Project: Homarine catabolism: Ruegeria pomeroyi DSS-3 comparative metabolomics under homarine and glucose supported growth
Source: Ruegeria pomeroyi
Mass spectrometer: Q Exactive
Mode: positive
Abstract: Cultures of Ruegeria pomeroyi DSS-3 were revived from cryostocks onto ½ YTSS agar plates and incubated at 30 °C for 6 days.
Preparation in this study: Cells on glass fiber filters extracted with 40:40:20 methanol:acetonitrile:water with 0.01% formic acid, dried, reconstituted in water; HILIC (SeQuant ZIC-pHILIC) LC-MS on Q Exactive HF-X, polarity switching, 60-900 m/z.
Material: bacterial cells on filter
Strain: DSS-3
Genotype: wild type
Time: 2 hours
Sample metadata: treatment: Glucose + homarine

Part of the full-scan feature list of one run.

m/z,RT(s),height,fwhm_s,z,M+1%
122.0715,199,1.4e5,4,-,-
137.0823,199,1.4e5,5,-,-
126.0664,199,9.1e4,8,-,-
151.0973,199,8.9e4,4,-,-
136.0870,199,8.4e4,4,-,-
125.0824,199,7.8e4,48,-,-
87.0923,199,6.4e4,4,-,-
154.0976,199,5.8e4,6,-,-
152.0819,199,4.8e4,4,-,-
150.1027,199,4.2e4,6,-,-
99.0670,199,4.0e4,4,-,-
108.0560,199,3.5e4,5,-,-
170.0925,199,2.9e4,7,-,-
202.1081,199,2.6e4,8,-,-
148.0870,199,2.4e4,10,-,-
233.1124,199,2.3e4,32,-,-
139.0867,199,2.2e4,53,-,-
138.1027,199,2.1e4,19,-,-
120.0559,199,1.9e4,21,-,-
121.0763,199,1.6e4,32,-,-
284.2948,201,1.6e4,96,-,-
250.0936,201,1.5e4,31,-,-
250.9880,203,5.2e4,260,-,-
114.0553,203,2.2e4,56,-,-
174.1854,204,1.7e4,68,-,-
340.3484,204,1.5e4,57,-,-
170.0780,205,6.4e4,18,-,-
272.1242,205,1.9e4,18,-,-
81.0454,206,1.1e5,35,-,-
152.0676,206,4.5e4,19,-,-
154.0500,206,3.5e4,26,-,-
150.0551,206,3.2e4,24,-,-
334.3105,206,2.0e4,185,-,-
231.9855,207,2.6e4,27,-,-
183.1017,207,1.6e4,41,-,-
172.0966,207,1.6e4,11,-,-
160.0605,208,1.8e5,28,1,7
125.0429,208,1.0e5,28,-,-
170.1004,208,3.0e4,28,-,-
185.0671,208,2.2e4,17,-,-
150.0915,208,1.6e4,120,-,-
398.3744,208,1.6e4,28,-,-
210.0585,208,1.6e4,22,-,-
168.0657,209,6.8e4,23,-,-
172.0909,210,9.6e4,26,-,-
150.0775,210,3.0e4,23,-,-
69.0455,211,2.5e4,12,-,-
97.0845,211,2.4e4,30,-,-
152.0568,211,1.5e4,33,-,-
154.0802,213,6.6e4,21,-,-
150.1126,214,1.6e4,16,-,-
215.1025,214,1.6e4,74,-,-
340.2679,215,1.7e4,42,-,-
133.0636,216,2.5e4,19,-,-
383.2177,216,1.7e4,62,-,-
209.1021,217,7.0e4,22,-,-
278.9032,217,2.0e4,61,-,-
118.0616,217,1.7e4,29,-,-
124.1034,218,1.5e4,57,-,-
74.0608,219,1.6e5,45,-,-
226.1285,219,3.9e4,22,-,-
134.0602,219,5.7e4,13,-,-
153.0661,219,2.0e4,24,-,-
151.1231,219,1.5e4,106,-,-
298.0895,220,1.8e4,25,-,-
141.0659,221,1.3e5,19,-,-
276.1079,222,1.2e5,28,1,13
173.1002,222,4.2e4,13,-,-
408.3684,222,1.7e4,73,-,-
74.0608,223,1.7e5,10,-,-
252.1092,224,1.3e5,32,-,-
282.1197,226,2.7e4,29,-,-
81.0454,228,1.0e5,7,-,-
218.0728,228,2.5e4,24,-,-
239.0891,230,1.9e4,6,-,-
133.0636,232,2.4e4,34,-,-
116.0709,233,1.4e5,24,-,-
396.9161,234,2.9e4,81,-,-
217.1185,234,1.8e4,24,-,-
195.0708,241,4.0e4,22,-,-
189.1388,241,2.4e4,201,-,-
146.0812,242,4.8e4,36,-,-
469.9383,242,2.5e4,73,-,-
61.0404,243,2.0e5,153,-,-
228.2323,243,7.1e4,69,-,-
150.1126,243,4.9e4,9,-,-
137.0459,243,4.0e4,26,-,-
258.2793,243,2.1e4,30,-,-
224.1646,243,2.0e4,87,-,-
121.0889,243,1.6e4,46,-,-
120.0810,244,1.0e5,17,-,-
216.0493,244,3.1e4,23,-,-
120.0658,244,1.6e4,90,-,-
115.1233,244,1.5e4,79,-,-
125.0824,245,6.9e4,15,-,-
132.0445,246,5.0e4,7,-,-
161.1286,247,1.1e5,7,-,-
230.2479,247,9.0e4,56,-,-
150.0883,247,3.1e4,8,-,-
163.1168,247,2.8e4,8,-,-
